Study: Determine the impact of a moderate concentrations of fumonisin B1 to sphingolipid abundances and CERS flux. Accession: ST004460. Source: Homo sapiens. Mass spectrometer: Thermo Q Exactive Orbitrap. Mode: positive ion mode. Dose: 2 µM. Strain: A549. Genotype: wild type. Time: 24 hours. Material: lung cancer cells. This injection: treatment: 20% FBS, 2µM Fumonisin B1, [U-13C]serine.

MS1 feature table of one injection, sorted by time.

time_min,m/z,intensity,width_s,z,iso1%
10.64,699.458,1.6e5,4,-,-
10.65,1763.117,2.1e5,3,-,-
10.65,805.538,1.8e5,5,-,-
10.66,775.525,1.2e6,6,1,50
10.66,340.357,7.4e5,4,-,-
10.66,706.538,3.0e5,9,1,55
10.66,1227.758,2.2e5,5,-,-
10.66,730.219,1.5e5,4,-,-
10.67,776.297,1.7e6,5,1,39
10.67,837.539,5.9e5,7,1,54
10.67,797.507,2.4e5,7,-,-
10.67,732.234,1.9e5,4,-,-
10.67,1226.809,3.7e5,5,1,68
10.67,798.278,3.5e5,4,-,-
10.67,477.467,2.6e5,9,-,-
10.67,523.472,2.5e5,16,-,-
10.68,780.539,5.1e5,5,1,46
10.68,664.457,1.9e5,14,-,-
10.68,497.382,1.7e5,8,-,-
10.69,886.580,3.0e5,4,1,43
10.69,773.504,2.3e5,7,-,-
10.69,1563.050,2.2e5,5,1,111
10.69,1642.115,2.2e5,4,1,79
10.70,866.574,4.4e5,8,1,57
10.70,774.572,2.0e5,3,-,-
10.70,724.489,1.8e5,10,-,-
10.71,479.482,1.9e6,5,1,33
10.71,740.548,1.3e6,4,1,38
10.71,496.509,1.0e6,4,1,33
10.71,748.512,2.9e5,10,1,67
10.71,716.463,2.8e5,5,-,-
10.71,849.549,2.7e5,6,-,-
10.71,1647.069,2.6e5,4,1,68
10.71,760.717,2.4e5,18,-,-
10.71,716.202,2.1e5,8,-,-
10.71,872.771,2.1e5,12,-,-
10.71,1418.048,2.0e5,3,1,89
10.71,748.546,2.0e5,18,-,-
10.71,535.509,1.8e5,8,-,-
10.71,778.637,1.7e5,14,-,-
10.71,661.438,1.6e5,3,-,-
10.71,756.568,1.6e5,3,-,-
10.72,589.519,1.1e6,10,1,39
10.72,567.528,4.8e5,5,-,-
10.72,1617.178,3.3e5,4,1,79
10.72,547.509,2.8e5,6,-,-
10.72,774.505,2.5e5,6,-,-
10.72,429.089,2.2e5,9,-,-
10.72,512.531,2.1e5,4,-,-
10.72,675.591,2.1e5,4,-,-
10.72,531.548,2.1e5,3,-,-
10.72,704.203,1.6e5,3,-,-
10.72,718.218,1.6e5,4,-,-
10.73,876.629,4.7e5,4,-,-
10.73,862.552,4.4e5,10,-,-
10.73,884.534,4.4e5,10,-,-
10.73,500.472,3.2e5,23,-,-
10.73,871.531,2.7e5,7,-,-
10.73,501.464,2.2e5,5,-,-
10.73,788.297,2.2e5,5,-,-
10.73,445.120,2.1e5,5,-,-
10.73,734.570,2.1e5,9,-,-
10.74,854.647,1.1e6,5,-,-
10.74,893.609,4.5e5,5,1,48
10.74,495.526,3.2e5,4,1,31
10.74,836.637,3.2e5,4,-,-
10.74,462.146,2.9e5,5,-,-
10.74,787.531,2.8e5,9,-,-
10.74,1762.175,2.2e5,4,1,86
10.74,778.504,1.6e5,3,-,-
10.74,653.541,1.6e5,4,-,-
10.74,762.663,6.0e5,15,-,-
10.74,1732.280,2.1e5,4,1,86
10.74,935.595,2.0e5,5,-,-
10.74,805.538,1.6e5,3,-,-
10.74,587.538,1.5e5,4,-,-
10.75,791.308,1.9e6,4,1,28
10.75,796.263,5.9e5,4,1,31
10.75,366.373,4.3e5,4,-,-
10.75,573.522,4.2e5,4,-,-
10.75,933.547,4.0e5,6,1,65
10.75,531.514,3.2e5,5,-,-
10.75,574.526,2.7e5,5,-,-
10.75,930.597,2.7e5,5,-,-
10.75,605.550,2.4e5,13,-,-
10.75,912.568,2.3e5,7,-,-
10.75,533.529,1.9e5,7,-,-
10.75,914.575,1.8e5,5,-,-
10.76,551.503,1.2e6,7,1,39
10.76,512.472,8.1e5,23,-,-
10.76,568.566,5.6e5,5,1,39
10.76,566.551,4.0e5,6,1,56
10.76,840.575,3.2e5,4,1,44
10.76,551.540,3.0e5,4,-,-
10.76,926.666,2.9e5,7,-,-
10.76,845.531,1.6e5,4,-,-
10.77,739.522,1.7e6,6,1,42
10.77,895.531,9.5e5,5,1,60
10.77,549.524,7.0e5,6,1,39
10.77,736.513,3.6e5,5,1,46
10.77,763.666,3.5e5,18,-,-
10.77,811.559,2.3e5,4,-,-
10.77,637.519,2.3e5,4,-,-
10.77,917.512,1.8e5,5,-,-
10.77,796.585,1.7e5,4,-,-
10.78,890.575,1.9e6,5,1,53
10.78,714.279,3.7e5,4,1,47
10.78,761.503,3.6e5,5,1,41
10.78,736.527,3.3e5,5,1,57
10.79,873.549,1.0e6,5,1,51
10.79,835.520,8.7e5,5,1,50
10.79,650.512,8.6e5,5,1,31
10.79,695.444,4.4e5,6,1,51
10.79,833.515,2.9e5,8,1,47
10.79,825.538,2.6e5,4,-,-
10.79,642.318,1.8e5,4,-,-
10.79,756.290,1.7e5,4,-,-
10.80,810.528,1.2e6,6,1,62
10.80,739.506,7.7e5,5,1,41
10.80,681.455,7.6e5,5,1,24
10.80,623.386,6.6e5,5,1,37
10.80,845.554,4.7e5,4,1,45
10.80,644.389,3.7e5,7,1,57
10.80,858.279,3.2e5,4,-,-
10.80,737.501,3.0e5,5,-,-
10.80,867.535,2.6e5,3,-,-
10.80,832.509,2.6e5,8,-,-
10.80,711.476,2.4e5,4,-,-
10.80,567.323,2.0e5,3,-,-
10.80,708.554,1.7e5,6,-,-
10.80,643.564,1.7e5,6,-,-
10.80,717.404,1.7e5,2,-,-
10.80,857.502,1.6e5,3,-,-
10.80,712.469,1.6e5,4,-,-
10.81,585.524,4.4e5,5,1,45
10.81,771.527,3.8e5,5,-,-
10.81,772.302,3.7e5,6,-,-
10.81,757.557,2.2e5,5,-,-
10.81,671.384,2.0e5,4,-,-
10.81,750.565,1.9e5,3,-,-
10.81,621.582,1.6e5,7,-,-
10.81,709.609,1.3e6,5,-,-
10.81,777.538,6.6e5,10,-,-
10.81,790.312,4.4e5,5,-,-
10.81,748.572,3.7e5,4,-,-
10.81,513.476,2.8e5,19,-,-
10.81,738.505,2.5e5,6,-,-
10.81,664.468,2.0e5,3,-,-
10.82,666.428,9.0e5,5,1,56
10.82,801.538,8.6e5,6,1,55
10.82,593.339,4.4e5,4,1,43
10.82,823.297,4.2e5,18,-,-
10.82,792.574,2.3e5,9,-,-
10.82,774.528,2.2e5,9,-,-
10.82,775.548,2.1e5,9,-,-
10.83,627.362,1.3e6,7,1,61
10.83,1024.678,5.6e5,4,1,64
10.83,730.528,4.9e5,8,-,-
10.83,688.528,4.4e5,5,1,45
10.83,469.365,3.5e5,4,-,-
10.83,756.553,3.4e5,5,-,-
10.83,798.528,3.2e5,4,-,-
10.83,447.347,2.8e5,13,-,-
10.83,806.555,2.7e5,18,-,-
10.83,1538.100,2.0e5,3,-,-
10.83,797.530,1.6e5,7,-,-
10.84,861.550,9.3e5,4,1,56
10.84,668.465,7.2e5,5,1,44
10.84,786.528,5.0e5,13,-,-
10.84,881.512,3.4e5,5,1,55
10.84,1696.071,3.1e5,4,1,110
10.84,1547.156,2.6e5,3,1,79
10.84,559.494,1.8e5,29,-,-
10.84,823.548,1.5e5,8,-,-
10.85,878.575,1.9e6,5,1,52
10.85,789.538,1.8e6,15,1,54
10.85,883.531,7.3e5,5,-,-
10.85,664.491,3.9e5,6,-,-
10.85,875.503,3.3e5,4,-,-
10.85,750.504,2.7e5,12,-,-
10.85,947.524,1.9e5,2,-,-
10.86,1599.917,5.5e5,3,1,60
10.86,899.565,4.5e5,5,1,52
10.86,1541.064,2.9e5,7,1,95
10.86,649.344,2.3e5,3,-,-
10.86,1691.117,1.9e5,3,-,-
10.86,730.255,1.7e5,6,-,-
10.87,759.714,8.6e5,23,-,-
10.87,549.488,6.3e5,15,-,-
10.87,1577.934,5.6e5,4,1,64
10.87,1212.803,3.8e5,4,1,64
10.87,1594.961,3.8e5,4,1,73
10.87,1624.064,3.7e5,6,-,-
10.87,742.478,3.6e5,8,1,41
10.87,1409.040,2.6e5,8,-,-
10.87,1263.829,2.5e5,4,-,-
10.87,800.461,2.1e5,2,-,-
10.87,619.566,1.8e5,9,-,-
10.87,1578.068,1.7e5,5,-,-
10.88,639.534,9.7e5,5,1,41
